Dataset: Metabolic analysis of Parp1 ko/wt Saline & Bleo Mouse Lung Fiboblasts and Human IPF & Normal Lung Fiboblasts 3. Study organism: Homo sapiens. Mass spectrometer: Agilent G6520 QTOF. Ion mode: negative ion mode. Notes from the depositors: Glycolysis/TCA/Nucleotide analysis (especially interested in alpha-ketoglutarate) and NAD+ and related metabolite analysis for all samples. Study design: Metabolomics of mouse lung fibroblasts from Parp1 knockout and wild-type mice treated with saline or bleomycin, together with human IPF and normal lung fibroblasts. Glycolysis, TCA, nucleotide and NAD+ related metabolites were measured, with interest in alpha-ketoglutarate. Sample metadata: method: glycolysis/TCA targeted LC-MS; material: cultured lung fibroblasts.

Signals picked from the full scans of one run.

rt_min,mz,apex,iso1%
13.77,146.100,9.0e2,-
13.79,436.076,9.4e2,-
13.81,258.846,1.1e3,-
13.81,171.101,9.2e2,-
13.81,391.020,7.9e2,-
13.82,246.980,3.2e3,-
13.86,171.138,9.3e2,-
13.86,693.447,8.7e2,-
13.87,437.072,2.2e3,22
13.87,154.942,1.2e3,-
13.89,699.493,1.2e3,-
13.92,284.265,1.2e3,-
13.92,304.855,1.0e3,-
13.94,256.850,1.1e3,-
13.94,188.938,1.1e3,-
13.96,695.463,2.9e3,50
13.97,697.477,1.6e3,38
13.97,238.887,8.1e2,-
13.99,247.034,9.7e2,-
13.99,280.974,8.4e2,-
14.01,152.938,1.9e3,-
14.01,281.249,1.4e3,-
14.01,393.082,1.2e3,-
14.01,198.970,1.2e3,-
14.01,200.888,8.0e2,-
14.02,198.891,1.4e3,-
14.04,172.957,1.8e3,-
14.04,285.099,9.0e2,-
14.09,269.930,2.4e3,-
14.09,194.004,1.9e3,-
14.09,259.976,1.5e3,-
14.09,317.932,1.1e3,-
14.09,247.038,8.7e2,-
14.11,276.006,1.1e3,-
14.11,134.895,1.1e3,-
14.11,623.930,1.1e3,-
14.11,293.971,9.5e2,-
14.12,213.967,3.6e3,-
14.12,390.971,1.4e3,-
14.12,318.017,1.4e3,-
14.12,446.930,1.3e3,-
14.14,191.985,3.5e3,-
14.14,565.970,2.3e3,-
14.14,281.247,1.5e3,-
14.14,742.972,1.2e3,-
14.14,371.007,9.3e2,-
14.14,581.954,8.0e2,-
14.16,543.989,1.8e3,-
14.16,672.467,1.4e3,-
14.16,271.976,8.9e2,-
14.17,111.017,1.1e3,-
14.17,371.001,8.3e2,-
14.19,862.015,1.2e3,-
14.19,1039.015,8.8e2,-
14.21,840.032,3.3e3,35
14.21,685.014,2.7e3,-
14.21,818.051,2.6e3,-
14.21,1017.031,1.3e3,-
14.21,480.023,1.2e3,-
14.21,135.031,1.0e3,-
14.21,957.504,9.0e2,-
14.21,856.979,8.0e2,-
14.22,657.023,1.2e3,-
14.22,241.219,1.1e3,-
14.24,332.016,3.3e3,-
14.24,679.006,1.4e3,-
14.24,305.022,1.3e3,-
14.24,995.045,1.1e3,-
14.26,502.005,1.8e3,-
14.27,71.014,3.8e3,-
14.27,124.013,1.8e3,-
14.27,325.005,1.6e3,-
14.27,458.041,1.2e3,-
14.27,797.135,9.7e2,-
14.27,477.057,8.9e2,-
14.29,620.134,2.3e3,-
14.29,322.039,2.2e3,-
14.29,300.059,1.3e3,-
14.29,819.102,8.4e2,-
14.31,303.023,3.0e3,-
14.31,322.042,2.1e3,-
14.31,300.056,1.3e3,-
14.32,487.094,1.5e3,-
14.34,478.064,3.7e3,17
14.34,655.065,2.4e3,-
14.34,677.047,2.2e3,-
14.34,523.071,1.1e3,-
14.34,699.033,1.0e3,-
14.34,854.052,8.1e2,-
14.36,456.083,3.6e3,17
14.36,522.028,2.1e3,-
14.36,958.513,2.1e3,-
14.36,361.005,1.7e3,-
14.36,402.985,1.1e3,-
14.36,516.021,9.0e2,-
14.36,428.029,8.0e2,-
14.37,669.082,1.2e3,48
14.39,317.038,2.3e3,-
14.39,691.061,1.8e3,-
14.39,339.018,1.2e3,-
